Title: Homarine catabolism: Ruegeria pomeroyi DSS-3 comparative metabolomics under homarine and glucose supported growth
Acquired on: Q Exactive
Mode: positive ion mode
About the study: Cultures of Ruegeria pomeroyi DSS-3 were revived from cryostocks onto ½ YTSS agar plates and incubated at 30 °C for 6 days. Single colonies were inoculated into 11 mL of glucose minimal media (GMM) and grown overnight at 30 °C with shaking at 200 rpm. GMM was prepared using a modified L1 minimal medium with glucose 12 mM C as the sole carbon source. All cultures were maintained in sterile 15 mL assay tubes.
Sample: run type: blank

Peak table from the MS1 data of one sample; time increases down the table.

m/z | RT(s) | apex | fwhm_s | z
138.0663 | 650 | 6.3e4 | 6 | -
113.1077 | 650 | 5.6e4 | 24 | -
142.0802 | 650 | 5.5e4 | 4 | -
112.0509 | 650 | 5.2e4 | 161 | -
143.0815 | 650 | 5.0e4 | 8 | -
99.0922 | 650 | 5.0e4 | 5 | -
150.1027 | 650 | 5.0e4 | 5 | -
144.0656 | 650 | 4.8e4 | 5 | -
123.0555 | 650 | 4.2e4 | 175 | -
127.0504 | 650 | 4.1e4 | 5 | -
141.0659 | 650 | 3.9e4 | 5 | -
108.0560 | 650 | 3.6e4 | 5 | -
96.0562 | 650 | 3.3e4 | 11 | -
396.3949 | 650 | 3.2e4 | 110 | -
159.1129 | 650 | 3.1e4 | 5 | -
139.0867 | 650 | 3.1e4 | 5 | -
132.1021 | 650 | 3.0e4 | 19 | -
130.0613 | 650 | 2.8e4 | 46 | -
127.0617 | 650 | 2.6e4 | 17 | -
85.0403 | 650 | 2.6e4 | 5 | -
153.0772 | 650 | 2.5e4 | 11 | -
142.1170 | 650 | 2.4e4 | 4 | -
139.0503 | 650 | 2.4e4 | 24 | -
157.0973 | 650 | 2.4e4 | 17 | -
96.0813 | 650 | 2.3e4 | 145 | -
120.0559 | 650 | 2.2e4 | 7 | -
210.0586 | 650 | 2.2e4 | 14 | -
148.0969 | 650 | 1.8e4 | 64 | -
198.1237 | 650 | 1.8e4 | 10 | -
104.1074 | 650 | 1.7e4 | 23 | -
101.0350 | 650 | 1.7e4 | 13 | -
195.0879 | 650 | 1.6e4 | 8 | -
144.1020 | 650 | 1.6e4 | 122 | -
226.0533 | 650 | 1.4e4 | 23 | -
197.1286 | 650 | 1.3e4 | 5 | -
141.0005 | 651 | 4.1e4 | 22 | -
161.0962 | 652 | 3.5e4 | 320 | -
139.0917 | 652 | 3.1e4 | 43 | -
378.8625 | 652 | 2.1e4 | 16 | -
212.0741 | 652 | 1.6e4 | 15 | -
111.0395 | 652 | 1.5e4 | 62 | -
315.9204 | 652 | 1.3e4 | 21 | -
279.9027 | 653 | 1.8e4 | 64 | -
164.1009 | 655 | 5.4e4 | 35 | -
240.9184 | 655 | 1.8e4 | 34 | -
275.1036 | 655 | 1.3e4 | 13 | -
396.9162 | 655 | 5.2e4 | 95 | 1
107.9672 | 655 | 1.6e4 | 65 | -
317.1918 | 657 | 1.7e4 | 132 | -
400.8876 | 658 | 7.6e4 | 98 | -
262.1243 | 658 | 1.4e4 | 63 | -
61.0616 | 659 | 1.4e4 | 13 | -
290.1346 | 660 | 6.9e4 | 13 | -
160.0970 | 660 | 1.6e4 | 77 | -
574.8529 | 660 | 1.4e4 | 39 | -
152.1009 | 662 | 7.2e4 | 41 | -
98.0969 | 662 | 1.6e4 | 70 | -
232.0193 | 662 | 3.9e4 | 10 | -
182.1308 | 662 | 3.9e4 | 39 | -
120.0779 | 662 | 3.7e4 | 32 | -
252.1443 | 662 | 3.7e4 | 130 | -
288.2897 | 662 | 1.4e4 | 80 | -
452.8808 | 662 | 1.4e4 | 37 | -
143.0109 | 662 | 1.4e4 | 51 | -
254.0011 | 663 | 2.0e4 | 5 | -
210.0374 | 664 | 1.6e4 | 12 | -
151.0969 | 665 | 1.7e4 | 12 | -
212.0399 | 665 | 1.5e4 | 10 | -
171.0512 | 666 | 1.0e5 | 11 | -
140.0374 | 666 | 3.4e4 | 63 | -
92.0681 | 666 | 2.1e4 | 7 | -
94.0713 | 667 | 2.4e4 | 12 | -
143.1544 | 667 | 2.0e4 | 76 | -
256.2272 | 667 | 1.9e4 | 17 | -
177.0302 | 667 | 1.8e4 | 10 | -
180.1020 | 667 | 1.3e4 | 50 | -
90.0555 | 668 | 9.0e4 | 20 | -
176.1395 | 668 | 4.6e4 | 246 | -
478.8655 | 668 | 3.7e4 | 69 | -
60.0674 | 668 | 3.0e4 | 18 | -
174.1126 | 668 | 1.5e4 | 38 | -
234.9411 | 668 | 1.3e4 | 8 | -
210.9979 | 669 | 4.2e4 | 10 | -
213.0738 | 669 | 2.7e4 | 13 | -
197.0964 | 669 | 1.6e4 | 9 | -
181.1228 | 669 | 1.4e4 | 19 | -
185.1281 | 670 | 1.9e4 | 126 | -
137.1074 | 670 | 1.6e4 | 74 | -
240.9183 | 670 | 1.4e4 | 31 | -
553.8705 | 670 | 1.3e4 | 6 | -
141.0005 | 672 | 4.1e4 | 26 | -
258.1102 | 672 | 1.8e4 | 17 | -
108.0575 | 672 | 1.5e4 | 16 | -
140.1070 | 672 | 1.4e4 | 46 | -
371.3269 | 672 | 1.4e4 | 16 | -
151.0478 | 673 | 7.1e4 | 11 | -
207.0145 | 673 | 2.9e4 | 7 | -
139.0502 | 673 | 2.4e4 | 12 | -
175.1482 | 673 | 1.4e4 | 7 | -
196.9546 | 673 | 1.3e4 | 16 | -
148.0736 | 674 | 5.4e4 | 11 | -
152.0319 | 674 | 2.6e4 | 10 | -
243.2068 | 674 | 2.3e4 | 31 | -
112.0397 | 674 | 1.5e4 | 16 | -
225.0538 | 675 | 5.3e4 | 10 | -
185.0324 | 675 | 4.3e4 | 11 | -
120.0780 | 675 | 2.8e4 | 14 | -
131.0472 | 675 | 2.1e4 | 11 | -
275.1753 | 675 | 1.6e4 | 99 | -
136.0870 | 675 | 1.3e4 | 8 | -
332.1623 | 676 | 1.5e4 | 98 | -
73.0655 | 677 | 1.6e4 | 197 | -
360.1804 | 677 | 1.4e4 | 57 | -
106.0867 | 678 | 1.1e5 | 64 | -
391.0114 | 678 | 3.7e4 | 16 | -
156.1384 | 678 | 1.6e4 | 101 | -
97.0653 | 678 | 1.5e4 | 108 | -
199.1806 | 678 | 1.4e4 | 84 | -
123.1171 | 678 | 1.3e4 | 43 | -
89.0715 | 679 | 3.2e4 | 236 | -
648.9615 | 679 | 2.2e4 | 20 | -
705.1033 | 679 | 2.2e4 | 10 | -
468.9890 | 679 | 1.8e4 | 17 | -
140.1070 | 679 | 1.5e4 | 23 | -
126.0915 | 679 | 1.5e4 | 115 | -
556.9886 | 679 | 1.4e4 | 15 | -
167.1068 | 679 | 1.4e4 | 96 | -
397.0195 | 680 | 1.1e5 | 18 | 1
352.0586 | 680 | 7.6e4 | 15 | -
509.0107 | 680 | 6.0e4 | 17 | 1
60.0674 | 680 | 3.3e4 | 10 | -
226.1802 | 680 | 2.6e4 | 96 | -
142.1227 | 680 | 2.0e4 | 153 | -
634.9657 | 680 | 1.8e4 | 16 | -
430.0356 | 680 | 1.7e4 | 12 | -
765.0702 | 680 | 1.3e4 | 9 | -
570.9849 | 680 | 1.3e4 | 12 | -
141.0470 | 681 | 8.2e4 | 16 | -
727.0851 | 681 | 1.7e4 | 12 | -
474.9972 | 682 | 5.8e4 | 21 | 1
530.9926 | 682 | 3.8e4 | 17 | -
96.0562 | 682 | 2.8e4 | 17 | -
348.0706 | 682 | 2.4e4 | 10 | -
564.1435 | 682 | 2.1e4 | 12 | -
355.0738 | 682 | 2.0e4 | 14 | -
120.0559 | 682 | 1.9e4 | 19 | -
65.0199 | 682 | 1.8e4 | 35 | -
412.9933 | 682 | 1.7e4 | 24 | -
374.0405 | 682 | 1.7e4 | 13 | -
112.0621 | 683 | 5.7e4 | 13 | -
161.1286 | 683 | 2.9e4 | 115 | -
173.0922 | 683 | 2.2e4 | 9 | -
97.0513 | 683 | 1.4e4 | 15 | -
151.0867 | 683 | 1.4e4 | 39 | -
188.1282 | 684 | 1.8e4 | 41 | -
357.8799 | 684 | 1.7e4 | 23 | -
475.8932 | 684 | 1.4e4 | 21 | -
261.1210 | 685 | 8.9e4 | 154 | -
141.0004 | 685 | 3.9e4 | 7 | -
124.0413 | 685 | 1.8e4 | 57 | -
664.1151 | 685 | 1.4e4 | 12 | -
114.0553 | 685 | 1.4e4 | 79 | -
140.0374 | 686 | 4.6e4 | 29 | -
368.8831 | 686 | 1.8e4 | 26 | -
365.1056 | 687 | 9.9e4 | 85 | -
316.1884 | 687 | 7.8e4 | 184 | -
239.0639 | 687 | 4.4e4 | 11 | -
212.0741 | 687 | 2.0e4 | 30 | -
274.9316 | 688 | 3.5e4 | 20 | -
188.0319 | 688 | 1.9e4 | 19 | -
354.9392 | 688 | 1.6e4 | 22 | -
217.0820 | 689 | 6.5e4 | 11 | -
250.1779 | 689 | 3.5e4 | 168 | -
552.8711 | 689 | 3.2e4 | 15 | -
212.0531 | 689 | 1.8e4 | 10 | -
430.8862 | 689 | 1.5e4 | 23 | -
452.8812 | 691 | 1.5e4 | 11 | -
122.0271 | 692 | 3.0e4 | 123 | -
353.9065 | 692 | 1.6e4 | 39 | -
140.0567 | 692 | 1.5e4 | 97 | -
352.9092 | 693 | 4.5e4 | 29 | -
84.9119 | 693 | 2.0e4 | 77 | -
233.1129 | 695 | 3.1e4 | 10 | -
156.0768 | 696 | 1.4e4 | 11 | -
128.9537 | 697 | 1.3e5 | 19 | -
275.9284 | 697 | 1.4e4 | 28 | -
141.0004 | 698 | 4.2e4 | 11 | -
556.8422 | 698 | 1.6e4 | 68 | -
234.9411 | 698 | 1.5e4 | 15 | -
280.9001 | 698 | 1.4e4 | 19 | -
574.8525 | 698 | 1.4e4 | 11 | -
179.1260 | 699 | 2.0e4 | 48 | -
186.1854 | 699 | 1.3e4 | 21 | -
141.0004 | 701 | 4.5e4 | 9 | -
253.9989 | 701 | 2.0e4 | 12 | -
150.0139 | 701 | 1.7e4 | 10 | -
387.9714 | 701 | 1.7e4 | 14 | -
443.9670 | 701 | 1.7e4 | 11 | -
302.1472 | 701 | 1.6e4 | 32 | -
214.0064 | 702 | 7.4e4 | 15 | -
